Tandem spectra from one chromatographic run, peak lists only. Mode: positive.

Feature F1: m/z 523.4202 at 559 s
523.423 = 100
89.058 = 94
133.085 = 84
327.202 = 63
184.072 = 35
177.112 = 27
85.099 = 23
117.089 = 13
509.392 = 12
239.145 = 11

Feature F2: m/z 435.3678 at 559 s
435.369 = 100
239.146 = 70
133.084 = 55
85.099 = 26
89.058 = 20
127.146 = 13
113.132 = 9
329.302 = 7
141.159 = 6
177.113 = 6

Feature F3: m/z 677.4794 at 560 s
677.482 = 100
674.433 = 4
184.074 = 3
674.512 = 3
80.052 = 2
177.111 = 2
673.938 = 2
83.087 = 1
221.136 = 1
656.343 = 1

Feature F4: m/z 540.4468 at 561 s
540.451 = 100
523.422 = 88
177.109 = 42
133.085 = 35
524.427 = 21
89.058 = 20
327.202 = 13
413.209 = 12
173.092 = 11
290.172 = 11

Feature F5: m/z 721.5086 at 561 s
721.509 = 100
717.967 = 3
131.047 = 3
718.495 = 2
413.211 = 2
664.845 = 2
333.186 = 2
167.043 = 2
587.995 = 2
514.316 = 2

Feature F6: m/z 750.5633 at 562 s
750.564 = 100
186.086 = 2
155.092 = 2
222.099 = 2
428.250 = 1
563.886 = 1
164.110 = 1
250.158 = 1
243.141 = 1
718.475 = 1

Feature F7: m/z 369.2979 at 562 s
369.296 = 100
367.204 = 5
177.118 = 5
267.112 = 5
133.076 = 4
193.105 = 4
198.003 = 4
222.133 = 4
148.067 = 4
97.102 = 3

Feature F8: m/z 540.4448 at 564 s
540.447 = 100
523.420 = 40
524.422 = 26
177.113 = 21
133.084 = 20
232.133 = 12
80.054 = 12
89.058 = 10
102.070 = 10
425.194 = 10

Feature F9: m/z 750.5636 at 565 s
750.562 = 100
748.459 = 5
187.067 = 4
177.108 = 3
633.427 = 3
144.066 = 3
528.581 = 3
126.054 = 3
222.143 = 3
633.471 = 3

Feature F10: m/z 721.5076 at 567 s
721.507 = 100
129.099 = 5
140.056 = 5
675.385 = 5
188.101 = 5
89.059 = 4
659.658 = 4
392.226 = 4
630.322 = 4
168.101 = 4

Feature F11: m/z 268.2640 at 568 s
268.266 = 100
229.214 = 43
211.203 = 20
234.227 = 10
247.225 = 9
251.222 = 9
85.098 = 8
82.952 = 8
266.178 = 7
252.237 = 7

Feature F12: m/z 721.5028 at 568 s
721.505 = 100
133.085 = 7
718.693 = 5
189.107 = 5
654.393 = 5
89.056 = 5
572.177 = 5
168.106 = 4
627.130 = 4
669.469 = 4

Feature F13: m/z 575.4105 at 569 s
575.413 = 100
133.086 = 15
89.058 = 14
155.100 = 10
199.122 = 8
124.081 = 7
111.078 = 6
168.105 = 5
146.094 = 5
177.112 = 4

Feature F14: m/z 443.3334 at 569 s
443.334 = 100
163.075 = 5
257.195 = 5
441.318 = 5
237.183 = 5
249.166 = 5
301.248 = 5
421.932 = 5
159.122 = 4
247.145 = 4

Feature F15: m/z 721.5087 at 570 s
721.506 = 100
413.213 = 10
541.224 = 8
243.147 = 8
177.028 = 8
415.194 = 7
155.097 = 7
577.075 = 7
80.947 = 7
177.111 = 6

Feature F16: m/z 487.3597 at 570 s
487.360 = 100
485.111 = 10
89.058 = 6
133.082 = 6
102.067 = 4
285.275 = 3
255.199 = 2
124.076 = 2
276.150 = 2
328.680 = 2

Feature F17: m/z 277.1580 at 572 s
277.156 = 100
133.063 = 90
131.049 = 53
132.051 = 26
109.100 = 11
149.018 = 10
134.066 = 9
245.228 = 9
118.071 = 8
106.025 = 7

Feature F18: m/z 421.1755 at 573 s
421.178 = 100
133.063 = 35
239.151 = 30
131.050 = 19
89.059 = 18
132.050 = 14
227.269 = 13
174.871 = 13
177.110 = 13
278.184 = 12

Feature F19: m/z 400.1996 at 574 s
277.158 = 100
131.048 = 94
133.062 = 58
278.161 = 21
132.050 = 14
134.066 = 10

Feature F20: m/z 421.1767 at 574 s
421.175 = 100
133.061 = 18
131.049 = 17
177.108 = 9
277.150 = 8
151.087 = 7
227.250 = 6
99.118 = 6
132.054 = 6
155.098 = 5

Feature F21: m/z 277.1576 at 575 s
131.048 = 100
277.157 = 57
133.062 = 42
134.061 = 9
104.065 = 6
236.077 = 6
243.160 = 6
80.938 = 5
130.984 = 5
231.925 = 4

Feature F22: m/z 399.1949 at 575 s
277.160 = 100
131.047 = 77
133.064 = 65
278.159 = 23
277.123 = 11
323.178 = 5
134.065 = 5
171.081 = 5
132.051 = 4

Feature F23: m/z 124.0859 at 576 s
124.085 = 100
82.010 = 7
115.961 = 6

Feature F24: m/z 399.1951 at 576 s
277.160 = 100
131.048 = 77
133.064 = 54
278.173 = 10
278.158 = 9
134.075 = 6
80.949 = 6
132.052 = 6
103.053 = 5
297.230 = 5

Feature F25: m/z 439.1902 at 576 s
439.186 = 100
239.150 = 9
177.110 = 8
163.114 = 7
327.916 = 7
133.084 = 7
240.154 = 6
283.182 = 6
284.272 = 6
164.912 = 6

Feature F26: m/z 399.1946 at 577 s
277.157 = 100
131.049 = 82
133.065 = 14
278.162 = 11
132.051 = 8
124.085 = 5

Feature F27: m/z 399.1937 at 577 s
277.157 = 100
131.047 = 78
133.063 = 17
278.158 = 12
132.050 = 7
133.086 = 7
282.129 = 6
397.205 = 5
269.981 = 4
115.036 = 4

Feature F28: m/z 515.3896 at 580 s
515.390 = 100
85.101 = 4
102.066 = 4
89.058 = 4
146.095 = 4
147.081 = 4
257.142 = 4
83.084 = 3
486.332 = 3
173.014 = 3

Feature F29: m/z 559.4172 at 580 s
559.419 = 100
177.110 = 13
146.094 = 6
133.086 = 6
221.135 = 4
155.097 = 4
102.067 = 3
556.366 = 3
115.071 = 3
542.665 = 3

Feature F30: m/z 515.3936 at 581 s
515.389 = 100
133.086 = 13
89.058 = 8
309.205 = 5
102.065 = 4
124.078 = 4
155.097 = 4
299.177 = 4
107.069 = 4
332.664 = 4

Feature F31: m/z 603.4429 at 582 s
603.445 = 100
146.093 = 11
600.433 = 4
133.087 = 4
89.060 = 4
177.111 = 4
213.137 = 4
221.138 = 4
584.833 = 3
166.091 = 2

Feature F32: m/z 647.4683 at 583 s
647.472 = 100
80.054 = 12
155.097 = 8
211.032 = 8
411.238 = 8
332.170 = 7
533.349 = 7
497.910 = 6
150.051 = 6
497.263 = 6

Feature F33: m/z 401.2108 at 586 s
133.064 = 100
279.174 = 67
280.178 = 20
134.067 = 13

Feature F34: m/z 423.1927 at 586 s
423.190 = 100
133.063 = 49
405.364 = 6
408.235 = 5
421.214 = 5
280.175 = 5
327.092 = 5
99.111 = 4
348.833 = 4
277.161 = 4

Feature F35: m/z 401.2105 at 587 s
279.173 = 100
133.063 = 89
280.176 = 24
134.066 = 6

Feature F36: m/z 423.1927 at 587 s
423.191 = 100
133.064 = 43
421.340 = 6
301.157 = 5
279.181 = 5
421.251 = 4
419.747 = 4
80.054 = 4
173.092 = 4
318.710 = 4

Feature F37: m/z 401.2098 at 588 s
133.063 = 100
279.173 = 100
280.175 = 24
399.309 = 6

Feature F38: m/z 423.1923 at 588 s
423.194 = 100
133.066 = 51
279.178 = 31
147.117 = 20
199.127 = 17
406.364 = 15
133.097 = 14
172.985 = 13
276.003 = 12
351.195 = 12

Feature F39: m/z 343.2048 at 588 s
117.068 = 100
119.084 = 26
264.929 = 12
118.071 = 11
120.089 = 10
341.215 = 9
145.098 = 8
193.120 = 7
261.081 = 6
281.851 = 6

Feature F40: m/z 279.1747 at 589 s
133.063 = 100
279.175 = 46
134.066 = 23
111.114 = 10
79.052 = 6
148.102 = 5
151.152 = 5
253.145 = 4
237.959 = 4

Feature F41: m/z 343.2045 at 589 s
117.069 = 100
91.053 = 24
195.119 = 15
118.072 = 12
119.083 = 11
145.102 = 11
322.074 = 8
115.057 = 7
343.209 = 7
213.159 = 6

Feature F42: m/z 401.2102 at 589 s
133.063 = 100
279.173 = 87
280.173 = 11
134.066 = 7
399.308 = 5

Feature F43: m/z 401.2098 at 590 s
133.063 = 100
279.173 = 70
280.178 = 11
134.066 = 10

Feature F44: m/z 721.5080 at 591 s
721.509 = 100
85.099 = 4
257.840 = 3
146.091 = 3
133.082 = 3
719.732 = 3
691.115 = 3
319.115 = 3
387.200 = 3
531.706 = 3

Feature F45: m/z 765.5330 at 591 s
765.533 = 100
133.083 = 30
102.065 = 10
221.142 = 6
262.125 = 6
80.946 = 6
239.143 = 5
423.185 = 5
570.845 = 5
87.039 = 4

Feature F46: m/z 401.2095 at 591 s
133.063 = 100
279.171 = 89
399.307 = 17
280.176 = 17
90.062 = 6
279.117 = 5
259.983 = 5
363.364 = 5
322.067 = 4
382.197 = 4

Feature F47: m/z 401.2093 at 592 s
133.064 = 100
279.173 = 41
399.310 = 23
280.179 = 15
219.079 = 9
115.070 = 8
277.157 = 8
131.047 = 6
179.004 = 6
117.071 = 6

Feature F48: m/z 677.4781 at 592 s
677.480 = 100
89.063 = 3
133.085 = 3
352.726 = 3
181.137 = 3
563.089 = 3
667.027 = 2
608.368 = 2
666.624 = 2
675.546 = 2

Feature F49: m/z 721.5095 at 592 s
721.506 = 100
133.084 = 54
177.111 = 29
102.067 = 27
89.057 = 24
155.100 = 17
124.078 = 16
199.125 = 14
141.165 = 11
198.195 = 10

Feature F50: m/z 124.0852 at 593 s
124.086 = 100
83.061 = 13
116.973 = 9

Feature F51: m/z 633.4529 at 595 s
633.455 = 100
631.416 = 22
243.149 = 9
113.132 = 6
255.197 = 5
630.124 = 4
146.093 = 4
622.335 = 4
416.291 = 4
124.078 = 4

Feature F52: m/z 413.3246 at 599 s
413.322 = 100
293.188 = 17
117.069 = 13
268.177 = 9
249.258 = 7
323.873 = 7
336.851 = 7
397.304 = 6
238.098 = 6
145.097 = 6

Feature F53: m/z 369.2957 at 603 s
369.298 = 100
124.080 = 4
315.136 = 4
270.066 = 4
249.131 = 3
367.303 = 3
119.075 = 3
311.105 = 3
272.215 = 3
285.028 = 3

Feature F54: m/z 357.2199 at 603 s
209.131 = 100
181.101 = 17
357.222 = 16
166.074 = 14
355.318 = 14
210.139 = 12
288.883 = 6
165.067 = 6
131.081 = 6
178.076 = 6

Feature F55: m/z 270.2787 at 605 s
270.279 = 100
229.036 = 6
176.860 = 6
143.028 = 5
144.066 = 4
247.009 = 4

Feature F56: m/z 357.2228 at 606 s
209.130 = 100
131.086 = 12
105.068 = 12
210.133 = 10
97.100 = 9
357.224 = 8
169.090 = 7
324.125 = 7
78.988 = 6
181.100 = 6

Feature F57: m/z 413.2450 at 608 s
265.158 = 100
266.155 = 12
159.081 = 12
131.081 = 10
413.244 = 7
266.185 = 5
159.053 = 4
411.264 = 4
221.152 = 4
237.154 = 4

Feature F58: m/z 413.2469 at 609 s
265.159 = 100
266.154 = 38
133.065 = 31
133.108 = 16
238.171 = 14
289.163 = 14
236.122 = 13
116.062 = 13
268.266 = 12
141.079 = 11

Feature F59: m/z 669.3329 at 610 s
669.331 = 100
369.180 = 28
313.129 = 18
665.926 = 11
181.025 = 10
557.216 = 9
613.272 = 9
89.058 = 7
614.268 = 6
102.066 = 6

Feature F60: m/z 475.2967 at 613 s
419.233 = 100
363.168 = 67
475.291 = 64
307.107 = 54
420.236 = 47
252.062 = 22
251.046 = 19
364.176 = 17
80.947 = 13
110.072 = 12

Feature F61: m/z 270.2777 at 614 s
270.277 = 100
95.086 = 7
255.148 = 7
233.214 = 5
179.999 = 5
151.059 = 5
97.063 = 4
186.186 = 4
129.063 = 4
201.209 = 4

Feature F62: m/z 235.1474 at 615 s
131.083 = 100
235.144 = 14
91.054 = 11
132.086 = 6
105.068 = 6

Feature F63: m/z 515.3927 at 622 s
515.392 = 100
257.246 = 14
128.065 = 9
391.228 = 9
251.052 = 9
494.175 = 9
239.238 = 9
348.701 = 8
131.086 = 7
102.065 = 7

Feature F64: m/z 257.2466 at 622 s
257.248 = 100
117.092 = 10
89.058 = 9
131.104 = 9
107.085 = 7
83.083 = 5
95.083 = 5
103.074 = 5
201.190 = 5
173.153 = 5

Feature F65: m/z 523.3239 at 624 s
523.323 = 100
521.318 = 23
89.060 = 9
467.256 = 7
208.119 = 6
155.090 = 6
261.155 = 6
120.089 = 6
481.214 = 6
159.117 = 5

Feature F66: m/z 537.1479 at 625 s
371.101 = 100
355.068 = 95
223.062 = 65
225.041 = 50
285.010 = 45
299.061 = 42
373.098 = 34
372.103 = 33
356.071 = 28
207.031 = 22

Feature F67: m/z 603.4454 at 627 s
603.442 = 100
165.162 = 8
207.119 = 6
251.135 = 6
350.225 = 6
453.875 = 6
601.720 = 6
138.905 = 6
600.546 = 6
175.133 = 5

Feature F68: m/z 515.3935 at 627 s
515.391 = 100
239.239 = 12
261.165 = 11
257.243 = 8
396.301 = 4
117.091 = 4
221.218 = 4
240.248 = 4
395.333 = 4
85.098 = 3

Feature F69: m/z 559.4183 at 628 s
559.418 = 100
557.191 = 9
428.322 = 6
415.325 = 6
111.119 = 6
268.011 = 5
557.398 = 5
131.045 = 5
431.283 = 5
356.071 = 5

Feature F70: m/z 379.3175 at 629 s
379.318 = 100
339.329 = 11
185.155 = 8
321.336 = 6
261.155 = 6
303.143 = 6
340.335 = 6
110.105 = 5
377.212 = 5
139.103 = 5

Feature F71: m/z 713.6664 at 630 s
339.326 = 100
321.314 = 24
340.326 = 20
357.335 = 13
209.188 = 8
322.318 = 7
303.300 = 5
125.094 = 5
149.132 = 5
181.157 = 5

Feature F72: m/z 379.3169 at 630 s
379.319 = 100
377.304 = 18
167.145 = 15
375.276 = 13
339.333 = 12
150.138 = 12
321.322 = 12
100.119 = 11
341.330 = 11
163.150 = 10

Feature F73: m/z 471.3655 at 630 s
471.364 = 100
397.313 = 5
202.122 = 4
164.922 = 4
85.099 = 4
100.111 = 4
259.857 = 3
121.012 = 3
149.057 = 3
177.087 = 3

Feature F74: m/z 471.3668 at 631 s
471.365 = 100
89.058 = 15
469.362 = 12
149.059 = 10
379.303 = 10
132.086 = 9
377.269 = 8
125.027 = 8
446.738 = 8
81.069 = 7

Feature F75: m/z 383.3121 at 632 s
383.308 = 100
359.261 = 16
105.067 = 11
259.889 = 11
168.106 = 10
381.359 = 10
229.941 = 10
241.217 = 10
208.127 = 9
344.275 = 9

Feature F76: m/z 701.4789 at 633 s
701.475 = 100
661.562 = 15
277.209 = 12
399.279 = 12
536.219 = 12
580.959 = 11
698.777 = 11
382.281 = 11
663.550 = 11
201.019 = 9

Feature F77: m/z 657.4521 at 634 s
657.456 = 100
175.127 = 7
239.110 = 7
358.151 = 5
149.057 = 5
193.135 = 5
375.274 = 5
248.126 = 5
264.843 = 5
500.979 = 5

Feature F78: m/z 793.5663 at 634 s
793.564 = 100
323.281 = 4
183.105 = 4
433.287 = 4
613.351 = 4
129.071 = 3
781.145 = 3
196.092 = 3
575.445 = 3
340.171 = 2

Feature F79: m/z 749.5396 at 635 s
749.538 = 100
339.318 = 4
117.091 = 3
746.501 = 3
747.577 = 3
157.102 = 3
233.177 = 3
413.225 = 3
271.037 = 3
226.117 = 3

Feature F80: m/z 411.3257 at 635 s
411.328 = 100
173.094 = 50
191.103 = 31
393.320 = 15
75.024 = 13
155.084 = 12
409.172 = 12
171.078 = 9
177.116 = 9
201.124 = 9

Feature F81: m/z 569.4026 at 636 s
569.399 = 100
411.353 = 6
186.110 = 5
164.923 = 4
245.988 = 3
210.109 = 3
553.412 = 3
82.943 = 3
522.929 = 3
545.331 = 3

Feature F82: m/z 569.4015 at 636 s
569.399 = 100
320.805 = 5
522.341 = 5
403.167 = 4
553.429 = 4
154.079 = 4
255.880 = 4
187.068 = 3
366.834 = 3
552.480 = 3

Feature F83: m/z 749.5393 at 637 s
749.537 = 100
746.522 = 11
318.192 = 7
99.079 = 7
613.970 = 7
117.091 = 6
229.002 = 6
644.010 = 6
215.182 = 6
681.170 = 5

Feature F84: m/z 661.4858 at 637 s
661.486 = 100
233.181 = 3
173.117 = 3
117.088 = 3
161.128 = 3
658.487 = 3
476.740 = 3
169.107 = 3
584.372 = 2
125.131 = 2

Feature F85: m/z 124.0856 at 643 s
124.084 = 100
74.931 = 10
107.060 = 6
112.963 = 6

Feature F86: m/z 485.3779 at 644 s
485.380 = 100
483.372 = 16
483.314 = 7
102.020 = 5
133.066 = 4
199.109 = 4
250.157 = 4
389.872 = 4
208.897 = 4
392.759 = 4

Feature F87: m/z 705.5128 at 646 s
705.508 = 100
184.070 = 18
503.168 = 8
143.082 = 8
279.839 = 8
175.141 = 7
429.089 = 7
442.333 = 7
667.416 = 7
177.088 = 7

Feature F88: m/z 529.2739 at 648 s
261.162 = 100
155.083 = 71
259.150 = 70
119.082 = 49
117.068 = 38
407.238 = 26
408.251 = 22
219.111 = 19
215.131 = 18
157.099 = 18

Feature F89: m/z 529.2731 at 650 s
261.164 = 100
407.240 = 67
119.083 = 50
155.088 = 45
259.147 = 37
131.043 = 26
219.117 = 26
117.067 = 25
407.184 = 24
115.054 = 24

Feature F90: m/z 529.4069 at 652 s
529.408 = 100
155.085 = 12
407.239 = 11
117.067 = 10
211.115 = 8
119.084 = 7
259.151 = 7
261.157 = 7
115.044 = 6
526.399 = 6

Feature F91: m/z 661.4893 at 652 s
661.489 = 100
659.474 = 23
658.456 = 7
311.108 = 6
109.096 = 5
177.107 = 5
659.408 = 5
103.070 = 4
159.102 = 4
630.704 = 4

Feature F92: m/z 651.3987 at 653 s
651.392 = 100
615.425 = 69
649.379 = 28
81.029 = 16
115.070 = 15
97.062 = 14
132.090 = 14
613.405 = 13
130.099 = 12
155.088 = 12

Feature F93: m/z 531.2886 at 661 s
261.162 = 100
119.083 = 90
263.178 = 86
129.067 = 72
409.253 = 58
157.103 = 47
155.084 = 41
156.088 = 34
529.404 = 33
117.067 = 32

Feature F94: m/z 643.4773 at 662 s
643.474 = 100
153.000 = 6
236.164 = 6
178.027 = 5
349.983 = 5
133.087 = 4
419.194 = 4
546.802 = 4
217.020 = 4
174.016 = 4

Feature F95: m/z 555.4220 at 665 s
555.420 = 100
553.268 = 13
553.356 = 9
125.038 = 9
397.756 = 9
127.110 = 8
80.946 = 7
233.201 = 7
177.113 = 7
419.223 = 7

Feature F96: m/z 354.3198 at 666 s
331.307 = 100
354.320 = 81
332.307 = 26
131.088 = 20
313.286 = 19
113.074 = 16
107.071 = 15
98.979 = 14
337.725 = 12
75.021 = 11

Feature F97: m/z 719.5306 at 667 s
719.527 = 100
717.502 = 8
536.241 = 5
382.809 = 5
541.208 = 4
389.285 = 4
542.826 = 4
459.329 = 4
667.379 = 4
453.860 = 4

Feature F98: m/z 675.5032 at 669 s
675.505 = 100
137.108 = 17
101.079 = 13
99.082 = 12
672.550 = 12
197.148 = 11
213.164 = 9
233.179 = 9
220.163 = 8
313.130 = 8

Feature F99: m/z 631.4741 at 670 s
631.475 = 100
372.101 = 34
371.101 = 29
299.061 = 21
225.044 = 21
223.065 = 17
355.077 = 16
445.121 = 12
355.051 = 11
285.006 = 9

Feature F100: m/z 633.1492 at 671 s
633.149 = 100
631.475 = 28
373.103 = 18
371.100 = 11
374.099 = 8
372.098 = 8
225.042 = 7
357.071 = 7
223.059 = 5
300.057 = 5

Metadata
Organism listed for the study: Sediment community
Instrument: maXis
Study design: Standards and controls accompanying a study of the metabolome of Belizean sediment. The runs include pure compound standards, a resin blank and sediment extracts made with different solvents.
Method: maXis
Extract: methanol
Material: sediment extract
Dataset: Standards and Controls Relating to Belizean Sediment Metabolome Analysis
Keywords: Sediment metabolome
